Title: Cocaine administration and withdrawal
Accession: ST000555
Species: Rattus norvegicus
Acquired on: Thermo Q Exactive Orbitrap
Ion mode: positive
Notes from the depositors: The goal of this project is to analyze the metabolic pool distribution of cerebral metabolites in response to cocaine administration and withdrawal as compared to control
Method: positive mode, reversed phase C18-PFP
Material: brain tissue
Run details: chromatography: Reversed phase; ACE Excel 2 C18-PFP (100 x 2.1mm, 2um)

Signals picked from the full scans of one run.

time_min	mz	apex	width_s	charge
0.64	883.5	6.2e4	2	-
0.64	708.4	6.2e4	2	-
0.64	802.0	6.1e4	2	1
0.64	845.2	6.1e4	3	1
0.64	703.1	6.1e4	1	-
0.64	786.4	6.0e4	4	-
0.64	970.9	6.0e4	3	-
0.64	948.3	5.9e4	3	-
0.64	840.1	5.8e4	3	-
0.64	855.7	5.7e4	2	-
0.64	849.6	5.6e4	5	-
0.64	820.1	5.6e4	3	-
0.64	984.6	5.6e4	4	-
0.64	982.4	5.5e4	4	-
0.64	959.6	5.5e4	2	1
0.64	734.6	5.4e4	4	1
0.64	756.8	5.4e4	2	-
0.64	779.3	5.4e4	3	-
0.64	972.4	5.4e4	3	-
0.64	841.2	5.3e4	3	1
0.64	921.0	5.1e4	3	1
0.64	820.7	5.1e4	2	-
0.64	879.8	5.1e4	3	-
0.64	783.8	5.1e4	4	-
0.64	976.3	5.1e4	4	-
0.64	737.1	4.7e4	2	-
0.64	831.6	4.6e4	4	-
0.64	826.3	4.6e4	3	-
0.64	643.7	4.5e4	3	-
0.64	847.7	4.5e4	2	-
0.64	796.6	4.4e4	3	-
0.64	720.9	4.4e4	3	-
0.64	938.3	4.3e4	3	1
0.64	705.9	4.3e4	4	-
0.64	785.3	4.2e4	3	-
0.64	803.6	4.2e4	3	-
0.64	781.5	4.2e4	2	-
0.64	219.2	4.2e4	3	-
0.64	967.6	4.2e4	3	-
0.64	660.0	4.2e4	3	-
0.64	807.7	4.2e4	3	-
0.64	792.7	4.1e4	3	-
0.64	532.1	4.1e4	3	-
0.64	584.4	4.0e4	2	-
0.64	778.0	4.0e4	4	-
0.64	627.5	4.0e4	3	1
0.64	816.2	4.0e4	5	-
0.64	521.5	4.0e4	3	-
0.64	928.8	3.8e4	3	-
0.64	908.0	3.8e4	3	-
0.64	991.5	3.8e4	3	1
0.64	545.8	3.8e4	2	-
0.64	761.5	3.7e4	2	-
0.64	889.2	3.7e4	3	-
0.64	639.7	3.7e4	4	-
0.64	743.9	3.5e4	2	-
0.64	958.7	3.5e4	3	-
0.64	897.2	3.5e4	5	-
0.64	830.4	3.4e4	4	-
0.64	538.4	3.4e4	3	-
0.64	602.1	3.3e4	3	-
0.64	727.7	3.3e4	2	-
0.64	692.5	3.3e4	3	-
0.64	881.3	3.3e4	3	-
0.64	670.6	3.1e4	2	-
0.64	719.9	3.1e4	3	-
0.64	561.4	3.0e4	3	-
0.64	777.1	2.9e4	5	-
0.64	908.6	2.9e4	2	-
0.64	196.1	2.6e4	4	-
0.64	888.0	2.4e4	3	-
0.65	979.4	8.2e4	2	-
0.65	962.8	7.9e4	3	1
0.65	316.0	7.6e4	2	-
0.65	814.2	7.6e4	5	-
0.65	897.9	7.0e4	2	-
0.65	953.2	6.7e4	2	1
0.65	497.7	6.5e4	2	-
0.65	977.2	6.2e4	3	-
0.65	925.7	6.1e4	3	1
0.65	238.2	6.0e4	2	-
0.65	913.4	5.7e4	2	1
0.65	772.3	5.5e4	2	1
0.65	922.8	5.5e4	3	-
0.65	918.8	5.5e4	4	1
0.65	862.3	5.3e4	2	-
0.65	858.5	4.9e4	3	1
0.65	904.1	4.9e4	4	-
0.65	687.8	4.8e4	3	1
0.65	895.0	4.8e4	3	-
0.65	765.3	4.8e4	2	-
0.65	834.2	4.8e4	2	-
0.65	190.2	4.6e4	1	-
0.65	825.3	4.5e4	2	-
0.65	861.1	4.4e4	3	-
0.65	638.5	4.4e4	6	-
0.65	929.6	4.4e4	3	-
0.65	302.0	4.1e4	3	-
0.65	983.9	4.0e4	2	-
0.65	854.2	3.9e4	4	-
0.65	654.4	3.9e4	2	-
0.65	600.3	3.8e4	3	-
0.65	817.7	3.8e4	5	-
0.65	558.8	3.7e4	7	-
0.65	808.9	3.7e4	3	-
0.65	548.1	3.6e4	5	-
0.65	788.2	3.6e4	3	-
0.65	966.1	3.5e4	4	-
0.65	570.8	3.5e4	5	-
0.65	673.8	3.4e4	3	-
0.65	879.1	3.4e4	4	-
0.65	681.0	9.5e4	1	1
0.65	201.2	9.3e4	2	-
0.65	465.8	9.1e4	2	-
0.65	622.7	8.3e4	2	-
0.65	747.6	7.6e4	2	-
0.65	606.8	6.7e4	3	-
0.65	539.7	6.7e4	3	-
0.65	591.0	6.5e4	3	-
0.65	993.5	5.9e4	3	1
0.65	942.4	5.9e4	3	-
0.65	945.4	5.5e4	3	-
0.65	713.8	5.4e4	2	-
0.65	997.5	5.3e4	3	1
0.65	988.7	5.3e4	3	-
0.65	968.5	5.2e4	1	-
0.65	931.2	5.2e4	4	-
0.65	738.3	5.1e4	2	-
0.65	632.9	5.1e4	1	-
0.65	933.1	5.0e4	2	1
0.65	806.0	5.0e4	4	-
0.65	138.9	4.9e4	1	-
0.65	684.7	4.8e4	3	-
0.65	827.5	4.6e4	3	-
0.65	867.4	4.5e4	4	-
0.65	723.0	4.5e4	3	-
0.65	555.8	4.5e4	6	-
0.65	455.8	4.2e4	1	-
0.65	288.0	4.0e4	1	-
0.65	304.3	3.8e4	2	-
0.65	767.3	3.7e4	3	-
0.65	274.0	3.7e4	1	-
0.65	760.5	3.6e4	4	-
0.65	642.8	3.4e4	3	-
0.65	649.9	3.4e4	1	-
0.65	961.8	3.2e4	4	-
0.65	593.8	3.0e4	5	-
0.65	718.9	2.8e4	5	-
0.65	624.2	2.8e4	5	-
0.65	667.4	2.5e4	1	-
0.66	340.8	1.0e5	2	-
0.66	523.8	9.8e4	3	-
0.66	130.2	8.0e4	3	-
0.66	971.4	6.4e4	4	-
0.66	696.8	6.4e4	2	1
0.66	481.8	6.3e4	3	-
0.66	999.5	5.8e4	4	-
0.66	245.0	5.2e4	3	-
0.66	975.9	5.0e4	2	-
0.66	412.8	4.9e4	2	-
0.66	431.0	4.8e4	3	-
0.66	887.2	4.7e4	2	-
0.66	702.0	4.7e4	4	-
0.66	857.0	4.4e4	3	-
0.66	361.9	4.3e4	2	-
0.66	821.7	4.1e4	3	-
0.66	893.5	4.1e4	3	-
0.66	315.2	4.0e4	2	-
0.66	725.9	3.6e4	3	-
0.66	920.7	3.2e4	1	-
0.66	864.4	2.9e4	1	-
0.67	345.1	5.2e4	3	-
0.67	276.4	4.6e4	2	-
0.67	901.1	2.4e4	2	-
0.67	272.9	7.8e4	2	-
0.67	312.9	6.9e4	2	-
0.67	362.8	6.2e4	2	-
0.67	270.1	5.0e4	2	-
0.68	306.9	1.1e5	2	-
0.68	299.9	6.8e4	3	-
0.68	306.0	5.6e4	1	-
0.68	291.2	5.4e4	2	-
0.68	174.2	7.7e4	2	-
0.68	180.0	5.3e4	1	-
0.68	373.4	3.9e4	2	-
0.68	226.2	3.4e4	3	-
0.68	112.2	2.7e4	1	-
0.68	318.7	2.6e4	2	-
0.69	332.1	1.1e5	2	-
0.69	349.1	1.0e5	2	-
0.69	374.9	1.0e5	2	-
0.69	252.2	6.2e4	3	-
0.69	119.2	6.1e4	4	-
0.70	374.5	1.1e5	3	-
0.70	181.0	1.1e5	5	-
0.70	187.3	6.9e4	4	-
0.70	356.1	6.8e4	2	-
0.70	343.9	5.7e4	2	-
0.70	378.1	5.3e4	3	-
0.70	360.9	4.3e4	5	-
